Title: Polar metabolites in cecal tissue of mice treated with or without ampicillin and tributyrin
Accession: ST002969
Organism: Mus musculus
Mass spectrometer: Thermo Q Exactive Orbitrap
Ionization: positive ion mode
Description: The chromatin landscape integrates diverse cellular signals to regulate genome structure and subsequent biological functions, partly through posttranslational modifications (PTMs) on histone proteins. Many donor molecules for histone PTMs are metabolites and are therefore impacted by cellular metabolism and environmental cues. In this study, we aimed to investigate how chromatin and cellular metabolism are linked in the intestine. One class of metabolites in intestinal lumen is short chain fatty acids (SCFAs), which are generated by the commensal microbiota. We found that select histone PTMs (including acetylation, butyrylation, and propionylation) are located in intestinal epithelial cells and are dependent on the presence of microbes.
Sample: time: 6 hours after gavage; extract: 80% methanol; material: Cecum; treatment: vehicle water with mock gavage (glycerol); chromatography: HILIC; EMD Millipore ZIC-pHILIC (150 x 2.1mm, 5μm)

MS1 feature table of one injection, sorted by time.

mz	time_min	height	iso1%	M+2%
480.201	9.76	1.3e5	24	3
518.132	9.76	4.9e4	21	13
134.081	9.79	5.5e5	7	-
143.154	9.79	5.0e5	13	-
115.123	9.79	4.6e5	-	-
139.098	9.79	2.2e5	-	-
400.183	9.79	1.4e5	-	-
89.079	9.79	1.3e5	-	-
199.063	9.79	1.1e5	-	-
129.066	9.79	6.6e4	-	-
171.076	9.79	6.1e4	-	-
230.175	9.79	4.8e4	-	-
246.133	9.79	4.3e4	-	-
97.040	9.79	4.2e4	-	-
147.076	9.79	4.2e4	-	-
400.244	9.79	4.0e4	-	-
176.128	9.82	4.6e5	11	25
144.982	9.82	4.4e5	-	-
114.091	9.82	3.5e5	-	-
138.116	9.82	3.0e5	-	-
209.092	9.82	2.9e5	12	-
338.342	9.82	1.4e5	-	-
69.070	9.82	1.3e5	-	-
126.066	9.82	1.0e5	-	-
171.149	9.82	9.9e4	-	-
258.108	9.82	9.8e4	-	-
370.233	9.82	9.6e4	-	-
277.199	9.82	9.4e4	-	-
178.053	9.82	8.4e4	-	-
133.099	9.82	8.4e4	-	-
98.071	9.82	7.8e4	-	-
180.146	9.82	7.6e4	-	-
174.124	9.82	7.5e4	-	-
152.057	9.82	7.4e4	-	-
102.066	9.82	6.5e4	-	-
74.087	9.82	5.4e4	-	-
216.159	9.82	5.4e4	-	-
85.028	9.82	5.2e4	-	-
200.164	9.82	5.0e4	-	-
109.076	9.82	4.7e4	-	-
198.112	9.82	4.6e4	-	-
207.159	9.82	4.3e4	-	-
183.102	9.82	3.7e4	-	-
144.102	9.85	1.7e5	-	-
289.139	9.85	1.3e5	-	-
111.055	9.85	1.1e5	-	-
91.107	9.85	8.2e4	-	-
228.123	9.85	4.9e4	-	-
280.263	9.85	4.6e4	-	-
72.983	9.88	2.4e5	-	-
156.065	9.88	5.7e4	-	-
138.122	9.88	5.4e4	-	-
112.076	9.88	4.5e4	-	-
227.139	9.88	4.2e4	-	-
377.251	9.88	3.8e4	-	-
176.092	9.92	1.3e5	-	-
107.967	9.92	9.5e4	-	-
185.092	9.92	3.9e4	-	-
506.279	9.92	6.0e4	26	-
104.107	9.95	4.9e5	-	-
194.102	9.95	4.0e5	-	-
138.091	9.95	6.0e4	-	-
198.149	9.95	4.2e4	-	-
129.138	9.98	4.8e5	-	-
174.112	9.98	3.9e5	9	-
83.060	9.98	3.7e5	-	-
244.191	9.98	1.3e5	-	-
245.186	9.98	9.4e4	-	-
214.180	9.98	4.1e4	-	-
271.140	9.98	3.9e4	-	-
95.085	9.98	3.5e4	-	-
276.196	10.01	4.2e5	-	-
112.087	10.01	1.4e5	-	-
123.941	10.01	6.2e4	-	-
147.092	10.01	6.2e4	-	-
105.067	10.01	4.8e4	-	-
186.149	10.01	4.3e4	-	-
188.092	10.01	4.0e4	-	-
116.143	10.01	3.9e4	-	-
269.107	10.01	3.7e4	-	-
180.032	10.04	4.8e5	-	-
145.049	10.04	2.1e5	-	-
170.081	10.04	1.9e5	-	-
222.097	10.04	1.1e5	-	-
130.061	10.04	9.5e4	-	-
342.202	10.04	7.1e4	-	-
261.121	10.04	6.8e4	-	-
308.091	10.04	6.4e4	-	-
131.162	10.04	5.5e4	-	-
297.084	10.04	5.2e4	-	-
298.097	10.04	5.1e4	-	-
205.118	10.04	4.4e4	-	-
290.269	10.04	4.2e4	-	-
163.073	10.04	4.1e4	-	-
156.077	10.04	3.9e4	-	-
339.345	10.04	3.7e4	-	-
284.197	10.04	3.7e4	-	-
166.086	10.08	4.5e5	-	-
84.044	10.08	3.9e5	-	-
116.107	10.08	2.7e5	-	-
117.102	10.08	9.4e4	-	-
172.181	10.08	8.4e4	-	-
285.156	10.08	5.0e4	-	-
187.133	10.08	4.6e4	-	-
113.034	10.08	4.4e4	-	-
75.055	10.08	3.9e4	-	-
222.149	10.08	3.6e4	-	-
104.107	10.11	3.1e5	-	-
246.095	10.11	1.9e5	-	-
151.096	10.11	8.2e4	-	-
155.118	10.11	6.8e4	-	-
98.060	10.11	6.4e4	-	-
168.090	10.11	5.9e4	-	-
105.067	10.11	5.3e4	-	-
446.196	10.11	4.3e5	21	4
464.207	10.11	2.9e5	-	-
697.276	10.11	4.6e4	-	-
675.294	10.11	3.6e4	35	11
120.065	10.14	1.1e5	-	-
262.069	10.14	1.1e5	-	-
162.112	10.14	1.1e5	-	-
275.160	10.14	9.0e4	-	-
127.050	10.14	6.1e4	-	-
208.064	10.14	6.1e4	-	-
141.091	10.14	4.7e4	-	-
137.065	10.14	4.4e4	-	-
81.045	10.14	3.9e4	-	-
486.188	10.15	1.7e5	-	-
129.102	10.17	1.8e5	-	-
160.133	10.17	1.3e5	-	-
115.086	10.17	3.9e4	-	-
465.210	10.18	6.2e4	-	-
113.107	10.20	2.9e5	-	-
193.098	10.20	1.0e5	-	-
120.102	10.20	5.4e4	-	-
72.044	10.20	5.3e4	-	-
73.065	10.20	3.9e4	-	-
229.118	10.20	3.8e4	-	-
217.118	10.20	3.6e4	-	-
188.128	10.24	1.5e5	-	-
150.058	10.24	1.4e5	-	-
245.161	10.24	1.3e5	-	-
236.149	10.24	8.6e4	-	-
126.055	10.24	7.2e4	-	-
246.134	10.24	7.1e4	-	-
294.155	10.24	6.9e4	-	-
264.144	10.24	4.1e4	-	-
430.157	10.24	4.1e4	-	-
186.087	10.24	3.8e4	-	-
126.091	10.24	3.8e4	-	-
104.107	10.27	3.5e5	-	-
129.102	10.27	2.0e5	-	-
205.101	10.27	6.5e4	-	-
185.128	10.27	6.2e4	-	-
152.038	10.27	4.1e4	-	-
113.047	10.27	3.8e4	-	-
455.181	10.31	3.2e5	19	-
509.161	10.31	2.0e5	23	5
100.039	10.33	8.8e4	-	-
204.134	10.33	7.4e4	-	-
154.134	10.33	6.0e4	-	-
76.039	10.33	4.7e4	-	-
477.163	10.34	3.6e5	17	3
104.107	10.36	4.6e5	-	-
158.165	10.36	1.1e5	-	-
201.160	10.36	1.0e5	-	-
125.107	10.36	8.0e4	-	-
152.107	10.36	4.3e4	-	-
76.076	10.36	3.7e4	-	-
180.102	10.36	3.6e4	-	-
74.096	10.40	3.9e5	-	-
126.055	10.40	7.5e4	-	-
105.067	10.40	5.3e4	-	-
133.061	10.40	4.6e4	-	-
139.098	10.43	2.1e5	-	-
121.032	10.43	1.1e5	-	-
115.050	10.43	5.4e4	-	-
219.134	10.43	5.1e4	-	-
79.021	10.46	4.7e5	-	-
186.076	10.46	6.8e4	-	-
154.097	10.46	3.9e4	-	-
198.160	10.46	3.9e4	-	-
104.107	10.49	4.6e5	-	-
166.107	10.49	4.3e5	7	-
201.052	10.49	4.0e5	-	-
56.050	10.49	2.2e5	-	-
72.983	10.49	2.0e5	-	-
214.099	10.49	1.2e5	-	-
223.034	10.49	8.8e4	-	-
61.011	10.49	8.8e4	-	-
60.057	10.49	6.9e4	-	-
149.023	10.49	4.6e4	-	-
156.138	10.49	3.7e4	-	-
174.039	10.52	4.3e5	-	-
155.069	10.52	3.6e5	-	-
158.068	10.52	3.6e5	-	-
102.055	10.52	2.3e5	-	-
213.123	10.52	2.2e5	-	-
204.087	10.52	2.2e5	-	-
243.053	10.52	1.2e5	-	-
151.058	10.52	1.1e5	-	-
260.053	10.52	9.3e4	-	-
127.015	10.52	8.4e4	-	-
213.094	10.52	7.0e4	-	-
151.055	10.52	6.3e4	-	-
231.170	10.52	5.9e4	-	-
245.016	10.52	4.4e4	-	-
186.149	10.52	4.2e4	-	-
91.095	10.52	3.8e4	-	-
157.079	10.52	3.8e4	-	-
101.079	10.52	3.6e4	-	-
172.133	10.56	3.4e5	-	-
146.980	10.56	2.2e5	-	-
189.123	10.56	1.2e5	-	-
147.076	10.56	1.2e5	-	-
107.065	10.56	8.3e4	-	-
277.095	10.56	7.5e4	-	-
130.123	10.56	7.3e4	-	-
194.022	10.56	6.7e4	-	-
262.176	10.56	5.9e4	-	-
203.103	10.56	5.6e4	-	-
133.105	10.56	5.2e4	-	-
114.128	10.56	4.7e4	-	-
122.071	10.56	4.7e4	-	-
140.044	10.56	4.6e4	-	-
171.138	10.56	4.1e4	-	-
153.057	10.56	3.9e4	-	-
132.077	10.56	3.9e4	-	-
194.118	10.59	4.8e5	-	-
230.186	10.59	1.9e5	-	-
245.149	10.59	1.3e5	-	-
232.040	10.59	1.2e5	-	-
244.079	10.59	1.1e5	-	-
204.028	10.59	1.1e5	-	-
172.097	10.59	7.4e4	-	-
157.071	10.59	6.2e4	-	-
249.061	10.59	5.2e4	-	-
155.075	10.59	5.0e4	-	-
201.039	10.59	3.6e4	-	-
445.165	10.60	2.3e5	16	-
224.113	10.62	2.5e5	-	-
188.054	10.62	1.4e5	-	-
209.069	10.62	1.2e5	-	-
126.055	10.62	8.5e4	-	-
246.095	10.62	8.0e4	-	-
262.069	10.62	7.0e4	-	-
216.066	10.62	6.8e4	-	-
145.097	10.62	5.6e4	-	-
215.094	10.62	5.5e4	-	-
244.111	10.62	5.5e4	-	-
253.122	10.62	5.3e4	-	-
255.120	10.62	5.0e4	-	-
154.086	10.62	4.0e4	-	-
148.133	10.65	5.9e5	10	-
148.060	10.65	9.6e4	-	-
273.048	10.65	7.1e4	-	-
120.102	10.65	5.6e4	-	-
196.097	10.65	5.0e4	-	-
138.103	10.65	3.9e4	-	-
175.023	10.69	6.1e4	-	-
190.996	10.69	5.7e4	-	-
182.165	10.69	4.1e4	-	-
461.139	10.69	1.6e5	-	-
198.124	10.72	5.0e5	10	-
176.128	10.72	1.4e5	-	-
212.187	10.72	6.4e4	-	-
138.091	10.72	4.6e4	-	-
103.050	10.72	3.7e4	-	-
168.149	10.75	5.1e4	-	-
212.978	10.75	4.1e4	-	-
132.138	10.75	4.0e4	-	-
197.005	10.75	3.7e4	-	-
114.091	10.78	4.1e5	7	-
84.081	10.78	2.7e5	-	-
252.049	10.78	2.6e5	-	-
191.164	10.78	1.3e5	-	-
168.066	10.78	1.3e5	-	-
434.189	10.78	1.3e5	-	-
118.122	10.78	1.2e5	-	-
143.082	10.78	1.2e5	-	-
174.076	10.78	8.3e4	-	-
237.112	10.78	7.9e4	-	-
94.929	10.78	7.6e4	-	-
74.024	10.78	7.1e4	-	-
128.107	10.78	5.7e4	-	-
236.080	10.78	5.2e4	-	-
313.139	10.78	4.7e4	-	-
341.174	10.78	4.5e4	-	-
101.079	10.78	4.4e4	-	-
149.117	10.78	4.4e4	-	-
242.102	10.78	4.2e4	-	-
175.108	10.78	4.2e4	-	-
207.159	10.78	4.2e4	-	-
146.056	10.78	4.2e4	-	-
144.113	10.78	4.0e4	-	-
73.065	10.78	4.0e4	-	-
155.081	10.78	3.9e4	-	-
313.176	10.78	3.8e4	-	-
302.064	10.78	3.7e4	-	-
315.158	10.82	2.0e5	-	-
103.086	10.82	1.6e5	-	-
128.070	10.82	1.2e5	-	-
124.039	10.82	1.0e5	-	-
144.927	10.82	9.8e4	-	-
215.139	10.82	8.7e4	-	-
144.150	10.82	8.6e4	-	-
128.953	10.82	8.5e4	-	-
87.063	10.82	6.4e4	-	-
215.103	10.82	5.6e4	-	-
278.223	10.82	5.4e4	-	-
192.123	10.82	5.2e4	-	-
187.108	10.82	4.7e4	-	-
107.070	10.82	4.5e4	-	-
91.095	10.82	4.1e4	-	-
473.218	10.82	9.7e4	23	4
276.126	10.85	2.4e5	13	-
160.108	10.85	2.2e5	-	-
280.133	10.85	8.8e4	-	-
159.149	10.85	5.9e4	-	-
164.038	10.85	5.1e4	-	-
240.109	10.85	4.8e4	-	-
78.956	10.88	1.2e5	-	-
167.013	10.88	7.3e4	-	-
145.134	10.88	6.1e4	-	-
160.901	10.88	4.8e4	-	-
149.074	10.91	5.4e4	-	-
130.159	10.94	3.9e5	-	-
121.081	10.94	3.5e5	-	-
176.164	10.94	1.6e5	-	-
94.065	10.94	1.0e5	-	-
255.108	10.94	9.7e4	-	-
198.171	10.94	7.5e4	-	-
173.137	10.94	5.2e4	-	-
131.118	10.94	4.8e4	-	-
198.089	10.94	4.0e4	-	-
87.044	10.94	3.6e4	-	-
87.092	10.98	5.0e5	-	-
142.134	10.98	1.9e5	-	-
189.123	10.98	1.3e5	-	-
176.092	10.98	1.3e5	-	-
110.071	10.98	5.5e4	-	-
130.050	11.01	3.0e5	-	-
271.140	11.01	2.8e5	-	-
251.054	11.01	2.5e5	-	-
135.101	11.01	2.4e5	-	-
194.129	11.01	1.4e5	-	-
216.123	11.01	1.1e5	-	-
160.034	11.01	9.6e4	-	-
488.178	11.02	4.7e5	18	3
327.158	11.04	5.5e5	12	-
117.067	11.04	5.2e5	-	-
143.118	11.04	4.7e5	-	-
83.060	11.04	3.2e5	-	-
245.107	11.04	1.4e5	-	-
83.085	11.07	3.4e5	-	-
59.073	11.11	3.8e5	-	-
186.160	11.14	2.8e5	-	-
265.112	11.17	3.6e5	-	-
157.097	11.20	4.5e5	-	-
132.102	11.20	3.9e5	-	-
231.170	11.20	3.1e5	-	-
142.134	11.20	1.4e5	-	-
217.155	11.20	1.1e5	-	-
150.058	11.20	7.8e4	-	-
145.133	11.23	5.8e5	-	-
116.107	11.23	2.9e5	-	-
229.155	11.23	1.5e5	-	-
119.016	11.23	1.0e5	-	-
130.134	11.23	8.3e4	-	-
152.070	11.23	7.2e4	-	-
131.118	11.27	2.5e5	-	-
190.144	11.27	1.8e5	-	-
84.081	11.27	9.2e4	-	-
155.118	11.27	8.4e4	-	-
129.138	11.27	7.7e4	-	-
137.046	11.27	6.1e4	-	-
145.097	11.27	6.1e4	-	-
154.086	11.27	5.6e4	-	-
517.169	11.27	7.3e4	21	-
589.173	11.27	3.8e4	29	-
102.102	11.30	5.1e5	-	-
128.070	11.30	2.4e5	-	-
252.048	11.30	2.2e5	-	-
140.082	11.30	1.6e5	-	-
144.048	11.30	1.4e5	-	-
253.122	11.30	1.3e5	-	-
172.144	11.30	1.2e5	-	-
111.092	11.30	9.9e4	-	-
214.099	11.30	9.4e4	-	-
116.118	11.30	8.4e4	-	-
109.076	11.30	8.3e4	-	-
118.122	11.30	8.3e4	-	-
207.113	11.30	8.0e4	-	-
168.096	11.30	7.9e4	-	-
101.071	11.30	7.2e4	-	-
206.129	11.30	7.0e4	-	-
127.123	11.30	7.0e4	-	-
204.087	11.30	6.9e4	-	-
180.123	11.30	6.6e4	-	-
168.065	11.30	6.4e4	-	-
